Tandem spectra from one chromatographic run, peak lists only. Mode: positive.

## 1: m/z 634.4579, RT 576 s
m/z 226.951 <238>, 459.220 <253>, 486.197 <257>, 545.253 <999>, 546.254 <255>, 559.269 <890>, 564.272 <284>, 587.262 <426>, 619.289 <673>, 620.292 <290>.

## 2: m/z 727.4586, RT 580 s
m/z 167.105 <88>, 215.129 <97>, 226.950 <222>, 302.133 <95>, 309.214 <161>, 371.249 <106>, 389.204 <114>, 641.332 <125>, 725.413 <121>, 727.461 <999>.

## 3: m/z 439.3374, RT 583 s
m/z 159.116 <15>, 187.006 <16>, 236.057 <20>, 280.308 <21>, 350.803 <16>, 376.328 <16>, 437.236 <162>, 437.304 <23>, 437.391 <55>, 439.339 <999>.

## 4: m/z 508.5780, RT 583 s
m/z 220.137 <65>, 226.955 <160>, 259.176 <62>, 293.048 <61>, 373.722 <66>, 434.235 <90>, 439.343 <126>, 469.351 <131>, 505.832 <72>, 508.580 <999>.

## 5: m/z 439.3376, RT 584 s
m/z 105.071 <18>, 215.105 <15>, 238.913 <14>, 321.024 <15>, 345.238 <14>, 399.321 <15>, 423.331 <14>, 437.235 <186>, 437.329 <16>, 439.339 <999>.

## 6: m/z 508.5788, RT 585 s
m/z 223.103 <71>, 232.132 <66>, 265.180 <66>, 301.172 <68>, 373.207 <60>, 421.224 <104>, 437.239 <76>, 441.273 <63>, 499.358 <65>, 508.579 <999>.

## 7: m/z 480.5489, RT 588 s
m/z 256.294 <50>, 278.282 <49>, 289.181 <69>, 338.365 <50>, 414.269 <53>, 415.075 <55>, 417.256 <53>, 442.277 <48>, 477.851 <48>, 480.549 <999>.

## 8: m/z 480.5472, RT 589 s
m/z 209.212 <61>, 241.111 <57>, 241.155 <55>, 411.733 <54>, 412.404 <73>, 431.921 <51>, 447.297 <55>, 448.877 <55>, 478.510 <63>, 480.550 <999>.

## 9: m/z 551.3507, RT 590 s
m/z 135.115 <102>, 278.292 <106>, 287.147 <127>, 295.148 <102>, 355.274 <118>, 452.905 <113>, 485.299 <148>, 504.250 <116>, 549.341 <220>, 551.357 <999>.

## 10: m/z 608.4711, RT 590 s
m/z 109.099 <61>, 171.138 <833>, 172.143 <204>, 199.169 <104>, 227.199 <999>, 228.201 <213>, 413.253 <81>, 469.317 <61>, 606.489 <64>, 608.472 <985>.

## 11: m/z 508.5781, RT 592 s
m/z 155.070 <93>, 243.130 <111>, 247.166 <84>, 266.972 <106>, 285.300 <84>, 375.190 <86>, 492.556 <81>, 505.837 <84>, 506.361 <90>, 508.579 <999>.

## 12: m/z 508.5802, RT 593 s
m/z 125.136 <107>, 171.061 <82>, 254.138 <88>, 294.074 <112>, 304.983 <87>, 306.896 <136>, 437.241 <191>, 492.554 <138>, 505.314 <141>, 508.580 <999>.

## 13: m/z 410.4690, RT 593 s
m/z 160.122 <99>, 214.248 <81>, 239.035 <87>, 242.280 <81>, 245.073 <91>, 270.322 <89>, 327.161 <102>, 341.120 <95>, 376.227 <106>, 410.472 <999>.

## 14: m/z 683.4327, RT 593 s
m/z 242.947 <97>, 243.156 <193>, 276.115 <100>, 280.011 <91>, 294.935 <89>, 597.333 <142>, 615.363 <110>, 676.792 <106>, 680.472 <181>, 683.433 <999>.

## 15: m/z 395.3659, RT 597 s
m/z 133.102 <86>, 145.102 <215>, 147.118 <77>, 159.116 <236>, 160.122 <80>, 173.130 <80>, 213.160 <90>, 275.274 <88>, 393.210 <788>, 395.368 <999>.

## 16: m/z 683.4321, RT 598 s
m/z 185.082 <86>, 243.159 <157>, 261.102 <86>, 396.379 <90>, 405.125 <86>, 420.327 <91>, 464.245 <83>, 473.281 <83>, 679.577 <84>, 683.432 <999>.

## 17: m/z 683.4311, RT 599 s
m/z 109.068 <98>, 119.049 <110>, 155.036 <112>, 155.070 <138>, 158.963 <100>, 226.952 <165>, 361.296 <95>, 612.329 <140>, 680.514 <108>, 683.439 <999>.

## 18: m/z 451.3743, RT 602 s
m/z 155.105 <67>, 216.922 <82>, 246.234 <105>, 351.203 <80>, 413.265 <243>, 420.270 <78>, 444.725 <80>, 448.300 <80>, 449.252 <80>, 451.373 <999>.

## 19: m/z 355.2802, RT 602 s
m/z 147.011 <51>, 151.189 <53>, 183.849 <56>, 229.116 <51>, 290.896 <52>, 303.102 <73>, 312.326 <53>, 336.241 <56>, 353.282 <70>, 355.282 <999>.

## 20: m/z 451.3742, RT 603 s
m/z 230.951 <68>, 274.270 <59>, 300.692 <56>, 371.169 <59>, 381.298 <48>, 413.262 <177>, 419.246 <59>, 449.188 <57>, 449.295 <52>, 451.376 <999>.

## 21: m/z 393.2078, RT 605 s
m/z 145.111 <74>, 147.120 <69>, 149.026 <103>, 215.088 <71>, 262.874 <80>, 321.056 <72>, 323.017 <69>, 330.315 <79>, 391.191 <74>, 393.210 <999>.

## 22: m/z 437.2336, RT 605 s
m/z 184.200 <100>, 184.888 <90>, 288.271 <88>, 309.224 <102>, 319.308 <92>, 321.884 <86>, 395.401 <88>, 418.375 <120>, 435.287 <198>, 437.235 <999>.

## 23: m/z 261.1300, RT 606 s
m/z 174.110 <56>, 259.108 <51>, 259.218 <48>, 261.131 <999>.

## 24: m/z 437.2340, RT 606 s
m/z 161.027 <117>, 184.891 <101>, 247.203 <131>, 293.188 <93>, 321.902 <97>, 369.812 <109>, 396.415 <105>, 419.420 <139>, 434.277 <97>, 437.234 <999>.

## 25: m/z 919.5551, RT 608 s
m/z 226.952 <588>, 362.929 <480>, 442.884 <382>, 477.234 <348>, 477.273 <457>, 563.260 <611>, 578.280 <400>, 591.267 <382>, 789.988 <462>, 919.556 <999>.

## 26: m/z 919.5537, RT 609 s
m/z 226.951 <625>, 252.166 <337>, 313.178 <337>, 420.233 <294>, 482.833 <331>, 519.272 <398>, 580.304 <306>, 591.262 <374>, 692.306 <300>, 919.552 <999>.

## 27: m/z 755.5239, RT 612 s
m/z 115.076 <99>, 226.949 <212>, 329.153 <122>, 330.163 <137>, 369.227 <181>, 401.260 <114>, 513.306 <158>, 673.876 <120>, 752.489 <124>, 755.526 <999>.

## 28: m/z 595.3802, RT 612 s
m/z 125.045 <121>, 136.113 <117>, 157.119 <243>, 166.090 <119>, 199.098 <112>, 456.838 <174>, 548.187 <109>, 578.468 <150>, 592.887 <124>, 595.384 <999>.

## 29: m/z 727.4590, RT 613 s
m/z 94.069 <107>, 165.111 <98>, 218.908 <104>, 252.873 <128>, 388.843 <96>, 592.815 <115>, 657.434 <126>, 658.382 <96>, 725.416 <128>, 727.461 <999>.

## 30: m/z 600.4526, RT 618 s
m/z 155.066 <229>, 200.959 <229>, 201.820 <229>, 226.949 <270>, 263.152 <257>, 265.106 <234>, 294.950 <225>, 362.928 <257>, 365.252 <275>, 600.449 <999>.

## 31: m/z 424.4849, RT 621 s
m/z 147.067 <383>, 239.963 <504>, 301.051 <424>, 355.168 <596>, 355.277 <424>, 361.206 <474>, 365.321 <394>, 382.223 <535>, 385.812 <414>, 424.487 <999>.

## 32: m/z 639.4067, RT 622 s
m/z 127.038 <84>, 256.262 <78>, 284.244 <91>, 352.300 <84>, 478.735 <82>, 569.317 <191>, 573.330 <84>, 622.505 <118>, 637.400 <197>, 639.407 <999>.

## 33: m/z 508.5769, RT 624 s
m/z 265.959 <44>, 285.336 <47>, 306.894 <44>, 308.141 <42>, 366.407 <43>, 381.345 <41>, 437.157 <45>, 469.782 <47>, 506.566 <60>, 508.581 <999>.

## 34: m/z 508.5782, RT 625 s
m/z 158.968 <57>, 280.308 <49>, 306.891 <74>, 437.228 <75>, 441.303 <103>, 459.212 <48>, 505.319 <67>, 505.789 <49>, 506.558 <66>, 508.582 <999>.

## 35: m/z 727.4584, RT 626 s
m/z 226.951 <145>, 227.957 <120>, 252.876 <149>, 320.861 <132>, 321.859 <120>, 658.308 <138>, 675.469 <112>, 685.434 <155>, 725.468 <120>, 727.462 <999>.

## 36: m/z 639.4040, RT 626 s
m/z 226.948 <124>, 347.186 <119>, 362.935 <104>, 431.921 <110>, 553.311 <170>, 635.559 <99>, 636.371 <99>, 637.308 <119>, 637.347 <121>, 639.409 <999>.

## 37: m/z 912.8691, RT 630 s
m/z 90.973 <48>, 226.953 <144>, 385.049 <52>, 437.152 <48>, 439.141 <53>, 492.391 <49>, 494.565 <999>, 495.571 <308>, 496.567 <87>, 598.528 <48>.

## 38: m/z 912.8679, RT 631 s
m/z 158.964 <69>, 213.087 <39>, 226.951 <115>, 265.961 <47>, 490.974 <42>, 494.565 <999>, 495.568 <350>, 496.566 <65>, 499.896 <41>, 605.896 <42>.

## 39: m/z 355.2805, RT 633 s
m/z 254.812 <38>, 283.178 <39>, 284.291 <47>, 286.996 <47>, 308.892 <39>, 309.112 <44>, 311.177 <38>, 353.186 <67>, 353.274 <114>, 355.282 <999>.

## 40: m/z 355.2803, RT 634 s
m/z 159.026 <30>, 206.878 <46>, 223.856 <38>, 285.137 <36>, 293.737 <44>, 316.182 <33>, 353.266 <61>, 353.298 <44>, 355.281 <999>.

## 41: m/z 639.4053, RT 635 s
m/z 200.172 <97>, 226.952 <405>, 227.204 <115>, 430.915 <104>, 442.893 <114>, 469.314 <112>, 569.316 <134>, 621.677 <121>, 637.401 <170>, 639.405 <999>.

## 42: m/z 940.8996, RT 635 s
m/z 226.950 <405>, 265.964 <111>, 362.927 <83>, 430.915 <101>, 522.597 <999>, 523.598 <403>, 524.606 <211>, 566.888 <93>, 681.380 <108>, 770.853 <83>.

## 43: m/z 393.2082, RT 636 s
m/z 149.026 <65>, 158.958 <55>, 159.064 <55>, 259.055 <59>, 261.102 <62>, 311.310 <67>, 349.259 <70>, 378.339 <59>, 391.223 <62>, 393.209 <999>.

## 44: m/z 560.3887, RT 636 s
m/z 129.085 <96>, 136.951 <86>, 193.092 <114>, 207.105 <84>, 222.115 <86>, 248.102 <102>, 435.253 <86>, 539.684 <124>, 558.370 <94>, 560.391 <999>.

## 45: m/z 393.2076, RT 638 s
m/z 133.100 <57>, 158.964 <104>, 239.985 <52>, 256.954 <51>, 256.990 <49>, 309.105 <55>, 310.868 <54>, 327.241 <60>, 391.129 <50>, 393.207 <999>.

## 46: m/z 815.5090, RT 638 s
m/z 120.096 <98>, 133.089 <94>, 158.963 <82>, 226.947 <103>, 353.826 <96>, 362.930 <94>, 405.173 <84>, 424.491 <100>, 812.578 <85>, 815.511 <999>.

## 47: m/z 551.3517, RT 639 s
m/z 61.922 <89>, 143.031 <100>, 158.963 <156>, 184.890 <91>, 481.269 <237>, 485.286 <82>, 510.981 <95>, 531.500 <84>, 549.356 <89>, 551.358 <999>.

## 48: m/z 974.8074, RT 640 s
m/z 226.952 <275>, 362.922 <265>, 430.921 <520>, 472.914 <109>, 494.567 <999>, 495.571 <154>, 498.895 <113>, 702.874 <113>, 838.835 <234>, 974.806 <130>.

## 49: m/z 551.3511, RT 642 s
m/z 166.092 <76>, 173.132 <76>, 200.953 <70>, 226.949 <70>, 247.202 <77>, 254.278 <69>, 407.286 <77>, 481.261 <92>, 508.553 <78>, 551.356 <999>.

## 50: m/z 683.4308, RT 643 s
m/z 138.101 <87>, 158.966 <126>, 161.063 <99>, 226.956 <166>, 613.334 <175>, 614.342 <89>, 616.848 <96>, 653.104 <103>, 680.458 <122>, 683.432 <999>.

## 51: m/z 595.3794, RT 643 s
m/z 173.076 <142>, 253.883 <95>, 320.863 <135>, 388.853 <97>, 525.286 <112>, 572.662 <97>, 592.889 <115>, 593.422 <130>, 593.650 <95>, 595.384 <999>.

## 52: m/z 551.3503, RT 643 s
m/z 133.093 <97>, 199.095 <95>, 205.041 <99>, 208.953 <93>, 265.965 <99>, 299.061 <93>, 349.017 <90>, 481.263 <235>, 549.338 <97>, 551.352 <999>.

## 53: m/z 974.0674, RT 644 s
m/z 158.966 <104>, 226.950 <223>, 362.928 <142>, 430.912 <120>, 494.564 <999>, 495.567 <395>, 496.570 <160>, 702.868 <124>, 770.849 <84>, 838.836 <83>.

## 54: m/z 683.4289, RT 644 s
m/z 158.959 <113>, 226.950 <156>, 340.980 <121>, 345.194 <84>, 378.896 <84>, 469.927 <111>, 613.348 <162>, 681.421 <115>, 681.454 <130>, 683.432 <999>.

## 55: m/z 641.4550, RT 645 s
m/z 287.147 <66>, 301.175 <89>, 302.181 <64>, 303.906 <67>, 311.296 <75>, 443.936 <61>, 508.293 <61>, 639.408 <878>, 639.674 <69>, 641.457 <999>.

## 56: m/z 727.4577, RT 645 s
m/z 242.929 <61>, 252.876 <60>, 265.955 <58>, 311.296 <78>, 320.860 <97>, 455.262 <58>, 524.819 <92>, 611.344 <56>, 725.009 <60>, 727.458 <999>.

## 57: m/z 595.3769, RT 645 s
m/z 252.875 <214>, 253.264 <142>, 362.921 <101>, 513.225 <112>, 525.283 <124>, 525.320 <108>, 526.288 <247>, 592.382 <142>, 593.444 <117>, 595.380 <999>.

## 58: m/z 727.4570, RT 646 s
m/z 226.948 <266>, 252.874 <160>, 262.900 <90>, 383.279 <88>, 456.842 <125>, 592.811 <99>, 691.463 <86>, 725.467 <109>, 725.513 <85>, 727.460 <999>.

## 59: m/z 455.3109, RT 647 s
m/z 185.887 <65>, 211.244 <68>, 226.252 <71>, 254.288 <55>, 315.162 <55>, 377.372 <65>, 452.532 <68>, 453.221 <58>, 453.287 <93>, 455.314 <999>.

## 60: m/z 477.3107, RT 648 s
m/z 102.089 <485>, 113.093 <438>, 133.087 <657>, 256.261 <999>, 275.163 <542>, 284.303 <457>, 413.265 <504>, 459.280 <590>, 475.282 <714>, 475.329 <752>.

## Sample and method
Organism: Cyanobacteria
MS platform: maXis
Preparation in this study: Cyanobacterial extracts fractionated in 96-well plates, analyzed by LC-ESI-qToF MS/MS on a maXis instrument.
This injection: method: LC-ESI-qToF MS/MS, maXis
Title: Cyanobacteria
